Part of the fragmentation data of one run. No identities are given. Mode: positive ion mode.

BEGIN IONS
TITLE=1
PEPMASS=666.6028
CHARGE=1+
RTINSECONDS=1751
648.3275 100
649.4020 88
603.1184 62
623.0443 61
607.3383 53
226.0981 53
608.9495 52
377.7313 50
546.4640 48
631.4291 44
END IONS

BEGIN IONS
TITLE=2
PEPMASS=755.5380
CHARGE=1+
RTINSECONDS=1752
696.3179 100
572.3832 28
695.3041 25
737.4607 18
627.2623 16
571.3560 10
471.2177 9
710.6867 7
551.1733 7
738.3683 6
END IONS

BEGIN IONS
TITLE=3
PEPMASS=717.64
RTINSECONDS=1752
699.3424 100
589.3822 43
681.3072 37
576.4672 36
569.5662 28
593.3277 21
674.6012 20
424.0078 19
656.8916 19
246.1433 18
END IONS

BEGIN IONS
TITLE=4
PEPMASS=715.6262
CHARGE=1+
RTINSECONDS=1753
587.3983 100
697.3116 92
697.9661 80
671.3610 71
656.3318 68
595.4689 61
669.2887 53
679.3343 41
441.3714 39
588.2742 36
END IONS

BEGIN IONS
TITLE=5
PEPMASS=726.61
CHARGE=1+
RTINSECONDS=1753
432.0876 100
430.8652 47
708.9503 43
708.2586 20
431.3871 17
654.9138 13
682.3748 13
690.4508 12
448.7455 12
445.3123 11
END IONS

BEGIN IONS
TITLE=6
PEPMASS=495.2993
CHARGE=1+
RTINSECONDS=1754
477.2393 100
451.2660 53
478.0216 48
467.0859 31
449.0781 28
453.2909 28
468.0803 24
437.2793 23
459.2265 19
349.1805 16
END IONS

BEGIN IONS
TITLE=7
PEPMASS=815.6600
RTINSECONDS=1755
757.4454 100
797.4324 51
773.2728 40
774.8633 19
775.8567 16
747.0919 14
655.5209 13
799.5364 12
675.2646 10
466.8756 10
END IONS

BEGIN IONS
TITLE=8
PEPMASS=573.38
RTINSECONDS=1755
555.3102 100
531.3008 45
556.1971 41
530.3964 40
537.2145 29
505.1399 25
489.4167 25
529.2889 21
418.1642 19
554.3033 19
END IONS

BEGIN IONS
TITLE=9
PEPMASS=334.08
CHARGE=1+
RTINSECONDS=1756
316.1359 100
306.1447 35
315.1541 27
288.1995 26
290.1411 23
317.0762 18
298.1791 16
274.2138 14
292.2387 11
291.2254 11
END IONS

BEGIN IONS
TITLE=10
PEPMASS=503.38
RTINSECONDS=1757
485.2298 100
487.1911 60
486.1985 53
441.3449 31
459.1878 30
458.0727 24
476.1336 22
475.1478 19
443.9793 17
460.3893 16
END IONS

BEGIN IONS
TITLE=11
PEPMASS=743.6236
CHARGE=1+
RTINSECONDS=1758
725.5637 100
725.0388 73
615.3625 26
707.2649 25
663.2612 22
378.2684 21
626.2606 20
606.3290 19
681.6600 17
454.3598 15
END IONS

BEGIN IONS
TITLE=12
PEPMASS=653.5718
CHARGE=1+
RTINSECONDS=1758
653.5662 100
383.2035 16
635.4509 12
617.4022 5
355.1444 5
636.5036 4
333.0596 4
608.6479 3
525.3632 3
215.0463 2
END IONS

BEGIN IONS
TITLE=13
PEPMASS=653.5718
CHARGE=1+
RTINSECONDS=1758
383.2721 100
636.3643 83
610.2726 60
384.3017 46
637.4023 36
390.2253 35
607.9976 33
401.2825 25
373.1334 22
402.4099 21
END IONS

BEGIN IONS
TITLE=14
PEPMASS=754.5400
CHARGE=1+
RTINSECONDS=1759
695.3369 100
571.5231 20
736.1797 9
710.2026 6
627.3632 4
421.1156 3
326.0737 3
682.2258 3
686.7070 3
626.2366 3
END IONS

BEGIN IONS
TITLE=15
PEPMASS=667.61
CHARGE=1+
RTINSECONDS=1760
649.2874 100
539.3635 91
607.0309 76
623.3402 75
624.2837 69
357.2895 56
582.0764 50
620.4352 47
603.4250 46
507.5282 45
END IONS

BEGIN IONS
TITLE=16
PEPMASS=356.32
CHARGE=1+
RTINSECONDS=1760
315.2301 100
314.1888 61
338.1866 24
333.0630 24
339.1003 16
297.0944 9
313.1184 8
332.1519 8
328.2356 7
296.1771 6
END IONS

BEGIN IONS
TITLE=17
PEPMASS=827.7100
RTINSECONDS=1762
571.3034 100
810.3428 84
699.3314 79
549.4362 34
769.0158 33
573.2932 30
809.5987 29
751.6728 26
657.6072 25
400.2225 21
END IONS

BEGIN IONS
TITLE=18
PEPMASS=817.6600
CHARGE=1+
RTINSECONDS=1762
759.5437 100
775.3068 61
799.7750 48
777.0670 31
427.4025 30
717.5671 29
799.1916 27
553.4104 27
521.0428 26
459.4735 25
END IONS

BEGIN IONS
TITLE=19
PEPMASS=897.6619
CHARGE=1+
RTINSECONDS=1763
769.2499 100
887.8889 77
853.5237 55
491.3938 48
843.1362 40
693.0435 39
567.3063 33
396.4279 31
869.4869 30
879.2587 29
END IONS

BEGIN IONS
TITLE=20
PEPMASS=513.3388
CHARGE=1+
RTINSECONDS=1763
495.1980 100
469.1448 54
441.3182 31
485.0547 28
451.2551 25
345.1592 24
467.2853 21
496.1598 19
470.1768 17
397.2002 16
END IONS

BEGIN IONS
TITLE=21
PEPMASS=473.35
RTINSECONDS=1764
431.2415 100
413.2971 90
455.1147 40
417.2401 29
456.1407 23
361.1532 15
430.1954 14
429.1674 9
445.4286 8
409.2552 7
END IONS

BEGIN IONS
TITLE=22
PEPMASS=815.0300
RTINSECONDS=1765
754.5067 100
769.3746 67
561.2447 62
678.9139 55
683.2562 53
687.1301 45
756.0122 41
639.1417 37
770.4140 36
756.5377 32
END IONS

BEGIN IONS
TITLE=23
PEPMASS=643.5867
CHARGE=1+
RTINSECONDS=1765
625.3195 100
599.4214 66
626.3152 51
600.2713 31
327.2719 28
575.2642 20
598.6970 17
455.3959 16
427.2950 16
583.2466 15
END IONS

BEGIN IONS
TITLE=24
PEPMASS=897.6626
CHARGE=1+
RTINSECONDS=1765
854.4409 100
862.0186 72
804.8231 69
880.7560 62
454.2819 61
866.6915 56
480.5638 55
648.3481 48
868.7239 46
327.1953 45
END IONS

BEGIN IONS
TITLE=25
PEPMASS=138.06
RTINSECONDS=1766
96.8969 100
95.9181 92
120.9038 55
109.9893 55
111.0251 55
120.1043 41
68.9677 19
94.9880 17
108.9845 11
54.9001 7
END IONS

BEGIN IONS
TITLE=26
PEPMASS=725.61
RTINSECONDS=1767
431.0636 100
707.3173 18
681.2795 14
683.1839 14
689.4240 13
449.2105 11
588.9280 9
522.2208 8
665.3597 8
653.3026 8
END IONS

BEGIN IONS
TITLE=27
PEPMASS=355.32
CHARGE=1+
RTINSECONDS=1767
313.1515 100
314.1422 66
331.1166 30
332.0381 18
295.1412 10
337.0264 10
296.1959 8
338.1628 8
312.1280 4
311.1543 4
END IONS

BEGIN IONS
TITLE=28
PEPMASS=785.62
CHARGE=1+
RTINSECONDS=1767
743.3035 100
767.4573 69
727.5684 48
683.2748 47
757.1862 42
489.4625 33
682.7026 32
657.2446 27
437.0198 24
432.2165 20
END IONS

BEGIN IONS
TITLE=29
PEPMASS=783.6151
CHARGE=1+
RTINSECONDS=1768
765.4343 100
719.2881 21
583.5589 18
462.1904 17
389.0955 16
435.3310 16
622.1868 15
624.0892 14
457.0740 14
655.3372 14
END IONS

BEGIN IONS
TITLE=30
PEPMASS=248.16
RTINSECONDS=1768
230.1494 100
231.0682 47
220.0490 40
206.0578 24
204.2296 23
207.2126 17
202.1788 17
189.0643 15
233.2309 13
150.1439 13
END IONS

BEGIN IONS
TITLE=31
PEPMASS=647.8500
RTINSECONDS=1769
629.2655 100
630.4099 83
604.2877 69
343.2071 59
519.4579 58
524.2245 41
317.2579 38
531.4485 36
629.8269 34
389.3534 34
END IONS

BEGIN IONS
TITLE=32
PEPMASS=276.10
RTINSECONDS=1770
258.0675 100
232.1642 33
230.0729 28
248.0462 26
259.1340 24
216.1121 23
234.1456 22
257.0877 15
233.1242 14
217.0882 13
END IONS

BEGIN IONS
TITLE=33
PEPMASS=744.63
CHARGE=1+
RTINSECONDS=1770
726.2635 100
441.8754 37
708.3365 37
665.1550 35
617.4543 31
546.2059 26
603.3210 26
479.0026 23
728.4420 22
709.1488 20
END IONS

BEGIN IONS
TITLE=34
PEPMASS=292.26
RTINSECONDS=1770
219.1534 100
274.1134 31
275.1078 15
246.1544 12
248.1242 9
264.1316 7
232.1442 7
265.2097 5
247.1839 4
249.1896 4
END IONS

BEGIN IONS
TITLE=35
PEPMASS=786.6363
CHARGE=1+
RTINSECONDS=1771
744.7480 100
684.0829 88
663.4752 85
768.0863 77
352.1805 55
702.5859 49
533.6606 44
425.2112 39
490.3505 35
683.3283 32
END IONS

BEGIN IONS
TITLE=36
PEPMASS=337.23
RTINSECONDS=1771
319.1791 100
320.0924 57
301.1982 23
309.0804 17
294.2553 14
296.2966 14
302.1592 13
293.3127 12
277.0822 10
278.1439 10
END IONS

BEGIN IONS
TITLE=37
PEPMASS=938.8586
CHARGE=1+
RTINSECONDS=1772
478.8455 100
718.2642 88
876.4587 82
666.7084 62
866.1029 60
734.3271 47
862.9116 46
431.2107 45
417.0488 42
357.9884 42
END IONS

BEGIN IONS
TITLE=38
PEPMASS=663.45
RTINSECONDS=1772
607.1826 100
551.1647 39
645.4708 11
644.7101 7
620.2985 7
543.4269 7
619.3828 7
627.6808 5
494.7726 4
646.3568 4
END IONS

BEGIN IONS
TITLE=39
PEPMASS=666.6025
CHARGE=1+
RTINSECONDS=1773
648.1562 100
597.8881 51
343.2303 34
649.2817 32
622.1680 30
368.2173 28
631.4167 27
314.1746 26
623.1571 26
624.5418 25
END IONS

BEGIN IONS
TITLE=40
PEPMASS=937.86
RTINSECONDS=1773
686.3802 100
879.3552 91
662.5633 88
501.9615 87
919.5489 84
918.9150 77
585.3021 73
891.5671 69
495.3860 59
587.0804 52
END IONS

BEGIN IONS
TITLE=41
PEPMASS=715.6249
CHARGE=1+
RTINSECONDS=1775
697.1974 100
687.3828 55
587.2078 54
569.1157 53
425.1486 51
669.1320 51
561.1413 38
633.1711 37
671.2179 37
679.3306 35
END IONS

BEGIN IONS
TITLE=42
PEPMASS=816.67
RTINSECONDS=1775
758.4766 100
780.9908 58
469.2747 35
774.5663 32
773.6782 29
799.3535 24
546.4008 21
726.4397 18
730.8279 18
798.3052 18
END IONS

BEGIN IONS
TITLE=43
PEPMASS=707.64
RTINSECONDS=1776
689.2589 100
689.9657 64
587.5106 61
664.3217 33
663.2817 27
675.2556 26
679.8933 26
341.2828 25
671.4487 25
648.4263 24
END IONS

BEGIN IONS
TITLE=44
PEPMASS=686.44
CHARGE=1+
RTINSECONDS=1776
667.8866 100
643.1805 78
669.2149 73
649.5903 46
377.3779 46
658.2756 41
496.4786 37
426.2233 37
523.9145 35
668.5122 32
END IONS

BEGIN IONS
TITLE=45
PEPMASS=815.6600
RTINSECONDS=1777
757.3327 100
773.1348 36
774.7020 21
756.4556 18
797.4506 17
759.2885 16
687.2308 16
435.2122 14
725.5275 13
505.1353 13
END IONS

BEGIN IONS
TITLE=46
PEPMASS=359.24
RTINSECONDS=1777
341.1617 100
342.0925 70
315.1219 36
314.1829 27
331.2933 24
313.1498 22
332.2740 20
272.1602 15
323.2400 14
316.2916 14
END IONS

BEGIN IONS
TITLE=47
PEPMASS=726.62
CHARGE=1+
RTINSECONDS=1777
682.4185 100
432.2869 95
431.2359 78
709.3033 48
449.1923 38
472.9217 37
473.7336 37
684.2477 37
708.6957 36
414.1599 34
END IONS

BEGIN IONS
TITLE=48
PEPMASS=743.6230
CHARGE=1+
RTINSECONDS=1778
725.5142 100
699.6616 24
726.2078 23
489.4374 18
636.8170 18
402.4607 14
685.5263 13
699.0056 12
727.8333 11
659.7242 11
END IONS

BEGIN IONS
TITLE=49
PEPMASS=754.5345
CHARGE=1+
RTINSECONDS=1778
695.3835 100
571.3755 36
736.0919 11
628.2250 4
370.3136 4
627.3725 4
721.4918 4
656.5384 4
549.6516 3
516.5136 3
END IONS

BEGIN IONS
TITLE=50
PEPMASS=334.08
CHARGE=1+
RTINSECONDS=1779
316.1277 100
315.1835 53
306.1886 26
288.1756 24
305.0989 22
317.1340 20
274.0927 18
290.1120 17
289.1879 16
302.0601 14
END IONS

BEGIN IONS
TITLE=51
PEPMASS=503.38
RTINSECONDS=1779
487.2486 100
485.1625 52
486.1941 33
456.9588 27
476.0918 25
475.1725 18
459.2584 17
193.0079 17
460.2171 16
473.3341 15
END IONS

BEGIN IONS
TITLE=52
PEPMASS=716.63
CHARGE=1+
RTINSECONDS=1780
575.4579 100
699.2222 56
673.1276 39
668.3443 33
688.3228 27
632.3741 23
646.9081 23
552.0493 22
681.3140 22
687.2176 20
END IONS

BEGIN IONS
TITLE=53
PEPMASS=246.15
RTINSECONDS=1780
228.1172 100
218.1114 36
231.0540 35
188.1431 31
202.0887 30
215.0077 29
204.1250 24
229.0108 22
187.0787 21
201.1055 18
END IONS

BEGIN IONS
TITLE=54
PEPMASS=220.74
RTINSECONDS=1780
203.0988 100
204.0567 79
202.0790 72
178.0906 41
162.0195 31
192.0971 29
193.0392 28
205.0845 27
179.0638 26
176.9915 22
END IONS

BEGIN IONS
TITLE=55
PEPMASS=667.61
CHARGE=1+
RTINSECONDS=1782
649.3100 100
650.1794 81
355.1927 42
624.3173 42
640.4158 39
392.4323 34
521.3116 32
604.6727 30
605.3939 27
495.1936 23
END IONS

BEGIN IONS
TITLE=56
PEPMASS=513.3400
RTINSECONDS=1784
495.2448 100
496.2433 59
469.3188 33
441.2469 30
454.2528 23
467.0616 19
451.2137 17
453.2816 16
455.2193 16
468.1265 16
END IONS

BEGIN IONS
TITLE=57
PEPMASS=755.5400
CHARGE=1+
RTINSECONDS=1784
696.2949 100
737.3558 26
695.2200 23
710.9763 8
572.4584 8
416.9013 8
719.6552 7
562.2653 5
571.4494 5
686.9030 4
END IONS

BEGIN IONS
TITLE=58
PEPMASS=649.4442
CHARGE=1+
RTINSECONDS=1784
377.2481 100
395.2437 40
631.0207 23
605.2370 15
473.4420 14
297.1335 11
603.0657 11
621.3483 10
307.1880 8
582.1791 7
END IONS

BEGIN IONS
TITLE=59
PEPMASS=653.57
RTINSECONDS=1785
635.1490 100
621.2800 67
635.9265 59
636.5259 48
594.2383 45
529.5090 43
591.1306 36
345.2346 35
607.1779 35
383.3326 34
END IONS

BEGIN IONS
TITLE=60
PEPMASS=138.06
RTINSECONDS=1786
109.9554 100
120.9607 56
95.9236 44
120.0684 43
110.9734 23
123.0112 20
68.8982 17
81.9433 11
93.9802 10
94.9672 9
END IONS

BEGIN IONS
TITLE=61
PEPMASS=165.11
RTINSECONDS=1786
147.9292 100
124.0032 97
122.8452 36
146.9628 22
82.8788 20
137.0430 20
137.9260 18
108.8432 9
150.0853 8
107.0087 8
END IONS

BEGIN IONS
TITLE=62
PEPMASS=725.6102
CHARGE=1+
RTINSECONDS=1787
431.1304 100
473.1543 16
707.4597 12
411.0612 10
449.0048 9
681.5888 9
331.1746 9
689.3632 9
445.4769 9
683.2543 8
END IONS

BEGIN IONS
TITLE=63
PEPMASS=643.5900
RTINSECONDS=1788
625.1695 100
599.4089 82
626.4402 77
598.1683 60
615.4916 53
558.7042 51
515.2011 50
596.9929 48
600.2436 45
498.1105 45
END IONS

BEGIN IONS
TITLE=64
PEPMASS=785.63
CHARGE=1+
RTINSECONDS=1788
683.1814 100
743.0723 90
749.4102 85
767.6293 73
743.7117 56
727.5267 55
453.3070 50
416.9940 40
489.4279 40
653.3388 38
END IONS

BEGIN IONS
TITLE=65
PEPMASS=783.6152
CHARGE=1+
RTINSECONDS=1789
765.3074 100
724.0280 27
583.9197 24
665.5028 23
417.1633 20
514.1554 20
613.0560 18
457.1725 18
439.5107 15
571.4142 14
END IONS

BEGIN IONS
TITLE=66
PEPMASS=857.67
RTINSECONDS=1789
815.4211 100
839.6902 70
821.2328 46
463.4011 38
601.4869 31
789.8063 29
395.1407 27
729.2733 27
590.2550 23
690.9473 23
END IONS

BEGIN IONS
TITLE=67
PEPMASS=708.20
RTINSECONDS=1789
663.2429 100
689.5031 27
664.2659 26
690.3224 25
407.2060 19
662.5060 18
647.6425 17
587.6036 17
676.2779 17
648.4617 16
END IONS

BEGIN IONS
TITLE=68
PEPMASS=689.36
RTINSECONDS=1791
670.4604 100
671.2833 98
561.1276 86
629.3372 79
474.4388 73
643.1466 71
661.5441 71
630.1787 69
295.2194 61
225.1687 58
END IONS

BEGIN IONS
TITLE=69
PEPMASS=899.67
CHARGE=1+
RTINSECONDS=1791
853.1590 100
716.5156 82
881.0245 69
739.5640 67
870.2343 57
430.9499 49
699.6387 47
814.5117 46
621.3269 44
611.3510 41
END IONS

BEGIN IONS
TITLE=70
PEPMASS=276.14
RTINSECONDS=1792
258.0741 100
230.0196 25
259.1148 23
248.0124 20
217.0558 20
231.9392 20
233.9997 19
231.0806 17
216.1022 14
190.0810 13
END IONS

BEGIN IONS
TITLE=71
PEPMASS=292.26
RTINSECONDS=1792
219.1430 100
274.1119 35
275.0886 17
248.0639 8
264.1971 7
251.0175 7
246.1365 7
247.1744 5
233.0490 5
231.9819 4
END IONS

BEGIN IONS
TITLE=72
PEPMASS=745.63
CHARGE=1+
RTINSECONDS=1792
727.3475 100
728.1419 67
729.5941 44
677.0504 42
379.4100 40
517.2670 37
685.5373 36
701.4323 35
717.3679 35
702.2123 34
END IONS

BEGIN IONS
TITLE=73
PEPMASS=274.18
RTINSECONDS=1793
256.1248 100
257.1578 42
246.1553 34
215.0993 26
232.0850 24
214.0888 21
245.2001 21
230.0972 18
259.1567 16
228.0851 15
END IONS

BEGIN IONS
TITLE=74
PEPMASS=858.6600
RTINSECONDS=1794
840.3885 100
726.4243 83
816.6000 77
815.4638 75
384.1136 65
437.0138 51
476.7134 48
695.3431 46
771.7989 44
583.9818 36
END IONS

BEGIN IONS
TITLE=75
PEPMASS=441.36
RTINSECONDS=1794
423.1216 100
424.0844 55
395.2347 25
397.1969 23
382.2256 20
398.0640 20
373.2697 16
399.1287 13
396.4628 13
400.2383 12
END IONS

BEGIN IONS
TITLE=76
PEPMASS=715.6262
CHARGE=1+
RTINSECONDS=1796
697.2901 100
587.3541 44
698.5089 43
539.4626 41
671.3574 38
498.0972 35
611.5769 35
632.9579 33
687.6515 33
679.7595 31
END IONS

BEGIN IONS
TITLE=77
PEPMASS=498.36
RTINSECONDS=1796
438.3405 100
480.3485 53
481.2728 32
455.1849 21
454.2817 17
439.2494 7
470.2221 7
440.3271 6
355.1804 5
437.2701 5
END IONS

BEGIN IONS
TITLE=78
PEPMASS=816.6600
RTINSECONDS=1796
758.4178 100
772.8710 40
774.3510 34
688.4557 24
748.2820 20
747.5659 19
679.9500 16
776.0396 16
526.2831 14
726.2529 13
END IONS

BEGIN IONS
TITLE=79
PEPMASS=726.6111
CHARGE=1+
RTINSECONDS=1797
431.9799 100
431.0600 60
708.1899 57
473.0435 39
680.3849 34
680.9510 27
684.4242 25
709.5090 24
377.9768 22
434.1332 21
END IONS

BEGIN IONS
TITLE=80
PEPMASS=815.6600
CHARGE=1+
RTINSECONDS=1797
757.4472 100
797.2699 23
755.5107 21
773.4732 19
711.2419 13
779.8982 13
521.3575 10
798.2803 10
583.3492 10
742.4572 10
END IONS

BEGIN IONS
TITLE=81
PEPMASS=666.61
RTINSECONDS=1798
648.0699 100
631.0874 73
648.5958 62
623.3206 43
530.8235 41
602.3414 40
636.6083 36
649.2656 35
622.3925 34
605.3262 31
END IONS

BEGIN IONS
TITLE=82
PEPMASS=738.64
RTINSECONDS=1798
720.3699 100
669.8807 95
576.2026 93
710.3361 73
730.2034 73
695.6129 68
719.8566 63
562.3243 52
702.2750 51
389.1682 46
END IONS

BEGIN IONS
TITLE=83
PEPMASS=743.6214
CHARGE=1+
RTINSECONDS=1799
725.2980 100
726.1597 44
489.3250 44
616.3083 35
365.2889 22
696.4724 20
615.5604 18
614.6562 17
584.2393 16
405.0133 16
END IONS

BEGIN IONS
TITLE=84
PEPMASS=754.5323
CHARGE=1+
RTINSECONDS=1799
695.2770 100
571.4193 21
736.4845 4
694.2647 3
737.4595 3
549.0297 3
549.5576 2
608.0624 2
436.1478 2
END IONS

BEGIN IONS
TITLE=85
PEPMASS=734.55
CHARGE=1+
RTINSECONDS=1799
716.4312 100
698.0399 61
691.3533 37
672.1049 31
688.4279 31
606.1391 28
620.8104 24
470.2271 22
622.1530 22
566.4338 22
END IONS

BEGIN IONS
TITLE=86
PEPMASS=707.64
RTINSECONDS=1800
664.3687 100
587.6645 97
689.5430 93
487.3620 62
636.7097 58
639.2630 56
661.4941 53
375.2642 52
453.2317 43
491.3013 41
END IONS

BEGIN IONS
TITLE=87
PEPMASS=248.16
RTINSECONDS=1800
230.0958 100
231.0992 53
220.1164 27
206.0823 27
202.1053 22
205.0124 19
206.9609 16
188.1888 14
218.1673 12
192.1388 10
END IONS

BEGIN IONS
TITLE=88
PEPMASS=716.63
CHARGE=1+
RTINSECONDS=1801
698.2862 100
575.5436 81
383.1475 38
698.8612 35
645.3122 27
678.0157 26
588.3084 23
673.4092 22
576.2089 21
647.9687 20
END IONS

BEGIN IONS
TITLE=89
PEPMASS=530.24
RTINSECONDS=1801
512.2399 100
513.2982 91
511.2368 79
485.2223 46
501.4532 35
502.3856 29
494.2057 27
391.0741 23
485.9175 23
462.0806 23
END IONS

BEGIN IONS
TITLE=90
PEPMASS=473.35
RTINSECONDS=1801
413.2622 100
431.2545 57
455.1905 49
456.2108 27
427.1627 13
430.1486 12
430.7536 11
429.1014 10
415.2172 9
446.0601 9
END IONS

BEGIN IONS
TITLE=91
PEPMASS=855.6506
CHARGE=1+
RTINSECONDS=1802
572.5106 100
787.6611 93
786.6642 91
719.4725 89
541.4852 81
727.2624 79
808.8529 76
433.2574 52
778.6628 49
781.4060 46
END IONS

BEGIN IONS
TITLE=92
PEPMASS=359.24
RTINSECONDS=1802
342.0774 100
341.1811 95
313.1745 34
314.1567 30
340.1947 27
315.1276 25
331.1348 25
300.1733 16
332.2597 15
316.2963 14
END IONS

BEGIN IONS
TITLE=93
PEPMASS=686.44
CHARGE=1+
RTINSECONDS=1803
668.1977 100
642.3323 82
601.1860 46
559.7054 38
615.2460 36
537.1019 29
524.4498 24
667.3990 23
513.3597 23
406.9607 22
END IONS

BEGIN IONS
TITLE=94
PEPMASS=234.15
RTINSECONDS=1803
216.0679 100
192.0146 32
206.0517 24
189.0970 17
204.0044 15
193.0604 15
216.9990 14
175.1072 14
162.0328 14
219.1406 13
END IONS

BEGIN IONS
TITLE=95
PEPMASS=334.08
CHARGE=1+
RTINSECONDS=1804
316.1992 100
315.2041 35
290.0165 29
289.1019 23
288.2353 23
306.1017 21
317.0343 13
275.1415 12
292.0240 12
305.1355 12
END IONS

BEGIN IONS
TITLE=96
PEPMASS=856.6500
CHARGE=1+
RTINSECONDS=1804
838.2662 100
282.9770 87
812.4522 79
444.3549 74
757.9385 66
774.5311 62
624.3494 57
820.2338 55
715.5477 55
760.4136 54
END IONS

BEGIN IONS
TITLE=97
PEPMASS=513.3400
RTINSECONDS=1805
495.2408 100
454.1763 24
496.2201 23
467.1078 18
453.2960 17
469.1371 15
441.1401 15
439.2643 11
411.3262 11
481.4142 9
END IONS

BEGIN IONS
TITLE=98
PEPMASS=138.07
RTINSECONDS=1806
95.8822 100
120.9239 72
111.0671 48
68.9856 30
120.0382 9
108.8802 5
123.1088 5
END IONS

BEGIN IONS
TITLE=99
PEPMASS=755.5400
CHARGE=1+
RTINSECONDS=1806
696.3137 100
695.4692 38
708.9313 19
571.2448 16
628.1887 14
717.5542 13
411.4590 13
435.3945 11
557.0639 10
674.4388 10
END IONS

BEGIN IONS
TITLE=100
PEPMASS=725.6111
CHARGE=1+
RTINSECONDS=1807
430.9608 100
707.1770 29
449.1551 24
521.0591 21
639.3411 14
679.4741 12
387.0884 11
472.1317 11
506.3080 10
453.3030 9
END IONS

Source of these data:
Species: Ircinia campana
MS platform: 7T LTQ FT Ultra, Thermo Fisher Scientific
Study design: Dissolved organic matter in reef seawater was profiled to test how sponge metabolism changes its composition. Seawater entering (inhalant) and exiting (exhalent) two Caribbean sponge species was compared with off reef seawater.
Setting: near-shore hard bottom reef
Treatment: exhalent seawater
Material: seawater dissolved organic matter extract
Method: reverse phase LC, positive ESI, FT-ICR
Data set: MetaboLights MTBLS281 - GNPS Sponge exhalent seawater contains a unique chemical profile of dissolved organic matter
